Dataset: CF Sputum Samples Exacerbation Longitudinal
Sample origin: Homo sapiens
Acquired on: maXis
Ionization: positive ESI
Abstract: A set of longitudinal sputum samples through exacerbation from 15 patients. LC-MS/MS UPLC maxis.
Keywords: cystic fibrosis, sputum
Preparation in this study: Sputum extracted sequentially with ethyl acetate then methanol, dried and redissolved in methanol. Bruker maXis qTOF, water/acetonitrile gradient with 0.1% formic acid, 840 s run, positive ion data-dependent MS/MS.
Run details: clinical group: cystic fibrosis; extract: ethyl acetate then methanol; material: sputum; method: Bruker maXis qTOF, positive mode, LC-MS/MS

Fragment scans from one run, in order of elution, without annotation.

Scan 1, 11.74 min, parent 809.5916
mz,intensity
135.1063,8
150.1295,100
151.1336,15
158.9735,9
183.0294,8
207.9979,8
209.0095,8
216.9176,8
226.9572,19
321.0403,9
327.1850,8
337.2802,8
339.0040,9
401.9300,8
451.9966,8
469.9212,11
498.9121,8
538.9441,8
540.8992,12
605.9055,8
619.5159,8
665.8309,8
675.6084,10
676.8763,12
743.6044,17
806.7233,8
807.6144,9
809.5903,14

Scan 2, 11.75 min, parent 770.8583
mz,intensity
136.1168,12
150.1268,10
158.9646,12
176.0615,10
184.0721,23
197.9780,11
226.9528,45
239.9669,11
294.9401,10
362.9300,52
368.0623,10
430.9165,100
431.9203,14
498.9075,83
566.8869,27
567.9033,10
584.8702,10
628.5807,10
630.5682,10
634.8132,10
634.8741,12
647.5651,15
648.5704,12
681.8406,12
703.4722,10
767.6176,11
767.8259,11
768.5856,52

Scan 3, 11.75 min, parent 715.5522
mz,intensity
158.9665,9
184.0783,17
226.9537,8
230.9250,7
239.9638,9
242.9325,8
242.9543,7
259.1222,10
285.2239,9
304.9751,10
310.9789,9
330.8853,9
336.9441,7
341.3054,8
410.8647,9
422.8841,9
441.0249,9
462.8848,7
474.8995,7
506.8725,7
645.5477,14
645.6348,10
646.5483,8
647.5609,100
648.5673,46
649.5930,14
702.8125,8
715.5548,9

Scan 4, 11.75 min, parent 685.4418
mz,intensity
122.0970,12
129.9833,11
135.0022,11
150.1292,13
200.9433,12
226.9559,22
240.9730,11
260.9515,12
275.0876,16
276.9425,22
362.9335,14
401.9579,12
411.1108,16
415.9187,11
421.0199,13
462.8805,13
464.8908,11
483.0313,15
602.8275,13
619.5382,100
620.5365,71
621.5591,13
622.9401,15
637.6796,11
670.6050,14
683.5358,16
683.9417,14
685.4456,46

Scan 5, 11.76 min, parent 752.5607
mz,intensity
150.9742,23
158.9643,22
164.0104,76
184.0702,24
226.9585,47
242.0152,23
270.9803,28
289.2444,30
326.8827,28
337.2802,22
339.2898,29
361.2708,33
363.2860,26
393.2592,25
430.9355,31
551.5190,25
559.5449,23
583.8695,35
619.5328,100
685.4241,25
707.5165,30
708.5032,23
709.3857,26
709.5302,27
710.5173,24
711.3760,28
750.5207,39
750.5536,38

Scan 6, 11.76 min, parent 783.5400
mz,intensity
122.0970,15
136.0054,13
146.9855,15
150.1292,11
158.9673,25
184.0789,39
200.9529,13
226.9541,24
265.9682,16
270.9836,15
309.9865,13
354.8837,11
378.9198,21
406.0862,15
430.9107,15
447.9240,12
460.9386,16
467.3271,13
499.2173,15
558.8201,17
602.8372,12
625.8344,13
647.3689,11
647.5657,100
648.5640,43
712.5593,11
781.5135,12
781.5924,11

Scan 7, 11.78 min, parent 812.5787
mz,intensity
120.0844,6
149.1214,15
150.1292,100
151.1352,14
158.9641,8
184.0765,11
185.0868,7
207.9994,21
226.9558,18
235.1388,8
264.2683,6
270.9847,11
293.2113,6
336.9290,19
404.9186,10
406.9558,6
457.2372,9
465.2256,8
472.9062,12
537.9005,11
632.6188,8
742.5807,8
746.5284,9
749.5257,7
750.5068,6
757.5493,7
809.5981,7
810.5983,9

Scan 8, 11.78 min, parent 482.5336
mz,intensity
142.1686,18
200.9490,15
210.0293,16
226.9573,18
227.9346,3
254.2953,14
255.1268,20
255.2847,17
256.2791,21
258.2795,17
259.2792,17
267.1250,14
268.3005,5
282.3123,15
295.1878,13
324.3795,14
340.3060,4
371.1691,9
372.2473,13
426.2673,17
436.4769,15
464.5149,25
465.5255,17
480.8380,9
482.5371,100

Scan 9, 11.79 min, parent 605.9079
mz,intensity
129.9887,24
130.9949,21
158.9632,23
197.9780,18
200.0331,18
200.9537,100
211.2482,22
226.9529,21
245.1555,16
256.2565,14
264.1052,16
265.9644,68
266.9786,16
268.9560,18
270.3091,17
298.9163,23
305.2637,25
309.0306,18
321.1295,19
336.9314,24
378.9082,21
398.8993,17
435.1806,21
451.1635,24
492.8611,26
534.8445,25
550.2484,16
603.4837,16

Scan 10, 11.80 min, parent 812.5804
mz,intensity
134.0973,6
150.1295,100
151.1337,11
158.9672,6
165.0658,7
184.0758,10
200.9520,10
207.9980,11
209.0008,6
218.9242,6
226.9520,14
265.9650,8
336.9308,8
401.9352,9
404.9248,13
447.4133,6
472.9089,15
537.2682,7
583.8647,6
590.9891,6
605.8964,6
632.6360,7
746.5139,8
808.5445,7
808.6030,8
809.5722,8
809.6134,7
810.6031,6

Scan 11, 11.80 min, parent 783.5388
mz,intensity
123.0400,9
123.0908,10
123.1151,11
134.9999,11
136.1098,10
158.9675,16
184.0755,18
185.0814,12
226.9489,22
271.0655,12
294.9519,9
301.0949,9
310.9390,13
339.2935,10
342.3173,9
420.9138,9
448.9343,9
511.2596,9
559.3895,9
564.0309,10
640.6079,10
647.5627,100
648.5693,24
649.5757,18
722.5766,10
726.6910,9
738.9422,9
780.5231,19

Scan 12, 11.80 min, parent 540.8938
mz,intensity
129.9877,19
158.9651,24
165.0913,19
179.0662,20
200.9535,100
201.9602,15
221.0910,17
226.9546,53
227.9646,17
230.9220,18
261.2281,27
267.0469,11
267.1184,15
270.9796,19
279.1594,15
282.3172,16
283.3012,18
286.1759,18
294.9417,13
298.9163,15
381.0458,11
381.3100,14
434.4377,15
478.4886,8
492.5598,7
507.3027,19
538.3344,12
539.2906,12

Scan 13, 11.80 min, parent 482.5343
mz,intensity
116.0621,22
123.0444,15
158.9660,18
159.1141,13
163.9350,11
211.0371,15
226.2551,11
226.9621,10
231.9393,14
237.1113,15
239.0890,9
254.2871,17
255.2953,22
258.2831,25
266.1046,16
276.9392,12
309.1636,13
311.3475,15
334.3444,9
339.2788,9
352.8621,12
365.9348,13
411.2682,17
415.2493,17
464.5226,20
480.2883,21
480.5544,11
482.5353,100

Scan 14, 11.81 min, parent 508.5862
mz,intensity
135.0045,11
140.9586,15
171.9713,9
200.1514,12
215.9924,17
219.0980,9
230.9310,13
235.0839,10
239.1352,10
239.9699,9
257.2994,9
306.9420,8
368.9257,8
370.2801,16
371.1705,10
372.1705,10
377.1592,11
378.9121,9
395.3656,9
440.2771,11
449.2632,9
457.2755,10
491.2674,12
501.8710,8
505.3234,8
506.5276,8
506.5948,8
508.5852,100

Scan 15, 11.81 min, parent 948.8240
mz,intensity
226.9539,100
227.9556,42
228.9573,53
287.1362,54
323.1486,84
350.9394,42
362.9372,42
430.9112,47
507.1503,46
540.9116,65
589.4805,49
608.8853,49
620.5226,53
620.5414,44
621.5450,44
647.5563,79
673.8857,62
678.9180,71
702.8969,44
771.5375,54
810.6227,42
810.8834,44
810.9230,47
812.8456,52
836.6113,64
838.7407,54
838.8214,49
840.8458,44

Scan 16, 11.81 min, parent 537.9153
mz,intensity
107.9707,22
123.0422,18
129.9886,70
130.9744,20
147.9958,25
151.1454,20
158.9647,26
171.0408,22
197.9743,33
200.9541,100
226.9529,38
247.1257,16
254.2882,25
265.9643,20
282.3212,19
298.9301,16
312.9228,24
336.9258,21
338.8977,19
405.1844,20
420.8647,19
448.8584,24
451.2819,17
468.1707,18
469.3169,23
504.8314,28
524.3473,22
536.3116,22

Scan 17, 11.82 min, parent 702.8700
mz,intensity
110.1029,5
150.1292,6
158.9680,11
159.9763,5
179.1461,5
184.0783,4
226.9540,100
227.9552,9
265.2482,4
265.9942,4
268.2907,5
279.2658,5
294.9376,9
295.9406,5
305.9352,5
314.8938,4
339.2927,5
362.9281,29
364.2844,4
364.9352,4
420.2934,4
476.9010,5
500.3073,5
514.8027,5
592.8484,5
624.8091,5
631.5731,4
671.4402,4

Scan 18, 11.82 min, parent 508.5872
mz,intensity
128.9936,11
195.0653,6
216.9176,9
217.0466,11
242.2866,15
242.9480,10
243.2863,6
255.1204,11
265.1023,6
295.1912,8
301.2100,7
324.9856,5
329.2438,5
331.8889,5
347.2655,5
363.1798,4
367.2342,6
371.1576,7
371.2190,6
373.1694,11
395.3616,9
398.8834,6
420.8729,7
423.3508,5
441.2883,6
452.2421,8
505.3323,8
508.5892,100

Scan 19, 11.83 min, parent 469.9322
mz,intensity
90.9809,47
129.9868,100
132.9844,52
137.0588,37
158.9635,71
196.0700,33
197.9726,29
200.9555,45
226.9651,58
265.9638,37
273.1140,31
291.1566,54
295.9440,20
296.3378,25
301.1674,36
309.1426,36
313.8775,52
330.8817,36
340.1519,30
340.8092,17
356.0882,5
425.3186,28
437.7626,42
467.3185,31

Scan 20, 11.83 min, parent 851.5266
mz,intensity
158.9645,55
160.9722,11
183.0886,16
189.1349,17
226.9527,100
255.9348,12
265.9617,13
294.9427,16
307.0815,13
352.8957,11
377.9906,13
378.0641,11
378.9198,18
379.9109,11
394.9502,11
422.8800,10
430.9189,25
437.2215,14
443.9277,13
498.8972,10
534.8583,12
567.2163,11
650.5696,17
659.5856,10
720.8550,12
763.4767,10
794.6326,12
807.9843,10

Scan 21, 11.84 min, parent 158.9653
mz,intensity
115.0523,46
129.0569,23
131.0724,5
144.0805,42
145.0832,34
146.0873,100
149.0315,11

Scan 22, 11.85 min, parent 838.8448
mz,intensity
129.9901,10
132.9956,14
198.9621,10
226.9542,60
242.9387,14
265.9585,10
294.9388,17
311.0351,10
362.9287,77
367.9134,11
380.8516,9
390.9420,10
420.8925,9
430.9182,100
431.9122,11
431.9373,12
434.8817,10
478.9372,9
498.9008,17
566.8908,34
619.5245,10
624.8539,11
634.8654,14
647.5570,10
703.3771,10
768.6006,17
769.6441,12
770.5857,13

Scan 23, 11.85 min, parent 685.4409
mz,intensity
150.1341,18
158.9688,16
159.9663,14
197.9808,14
200.9518,13
208.9491,13
216.9323,16
226.9523,23
270.9796,14
286.9507,16
329.2402,14
342.8809,13
369.2048,12
375.9349,13
400.8335,12
410.8687,15
413.2847,18
434.9006,13
483.1713,17
550.8975,15
619.2896,13
619.5345,100
620.1219,15
620.5353,45
651.4481,20
674.8223,16
683.4431,16
685.4366,65

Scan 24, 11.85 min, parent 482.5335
mz,intensity
140.9609,20
150.9790,18
158.9623,12
200.9546,16
216.9323,14
230.0608,14
230.2360,15
240.2660,15
241.1676,15
242.2785,11
254.2849,26
255.2921,15
258.2866,12
265.9617,10
282.3239,12
288.1691,10
298.9129,13
315.1658,13
323.1370,11
348.0856,12
397.1166,13
413.2725,10
436.4769,16
464.5165,24
465.2643,15
469.1789,11
475.6892,12
482.5339,100

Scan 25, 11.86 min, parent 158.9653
mz,intensity
103.0565,37
134.1710,46
143.0741,41
145.0787,45
146.0844,100

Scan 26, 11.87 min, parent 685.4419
mz,intensity
158.9660,15
183.0671,13
226.9516,54
230.9280,14
294.9383,14
309.9865,15
335.1746,18
345.1917,16
353.9208,18
354.8987,16
355.0750,14
368.1768,15
397.1721,18
413.8553,20
434.8942,18
435.8908,13
487.1911,14
615.5088,20
616.5007,20
619.5306,73
620.5388,15
621.5467,17
675.8153,13
678.7624,14
681.0457,13
683.4473,20
683.5726,20
685.4388,100

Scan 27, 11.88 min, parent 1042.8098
mz,intensity
118.1231,24
129.9833,23
135.0022,23
200.9546,26
208.9519,28
226.9532,31
265.9553,31
362.9265,33
394.2030,31
411.1754,27
430.9194,90
498.8956,47
525.8249,24
537.9281,23
566.8861,100
567.8749,23
634.8903,78
647.5691,33
648.5737,22
702.8757,29
718.8900,22
760.8285,22
769.6150,33
770.8667,36
771.8914,26
786.8425,23
968.7186,23
974.7985,24

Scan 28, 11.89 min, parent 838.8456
mz,intensity
200.9557,13
226.9527,95
270.9704,13
294.9397,39
295.9432,12
328.0316,14
362.9296,89
363.9355,21
401.9459,14
430.9174,100
431.0429,16
431.9146,19
498.9072,44
500.1960,12
566.8890,26
579.9328,12
587.5445,12
602.8532,12
625.8394,11
634.8857,13
647.5552,20
725.1789,13
726.9218,11
762.9104,11
768.5944,18
769.6067,12
770.5041,12
835.7094,12

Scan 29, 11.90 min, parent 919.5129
mz,intensity
158.9656,45
226.9534,100
247.1288,10
270.9868,11
294.9409,28
323.1477,14
362.9448,10
411.8860,11
447.9144,12
472.9066,31
511.9078,12
514.8809,10
537.9189,11
579.9136,14
580.9397,10
581.5011,14
582.8841,11
583.8791,19
622.9848,14
647.5682,14
648.5787,11
649.9302,10
691.4257,10
692.8760,16
706.9339,10
719.8668,13
727.5658,15
794.2736,13

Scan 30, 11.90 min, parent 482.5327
mz,intensity
111.1139,15
130.9949,17
134.9976,15
141.9622,17
180.9486,15
181.0825,11
210.0437,17
226.2544,17
226.9521,17
239.0829,15
254.2862,48
255.2762,20
258.2804,41
281.1447,17
282.3224,19
288.8959,20
308.3313,16
335.1855,12
349.1744,19
449.2717,20
464.5262,30
465.5306,35
466.5258,14
478.9372,11
478.9938,12
480.4061,15
480.5151,9
482.5309,100
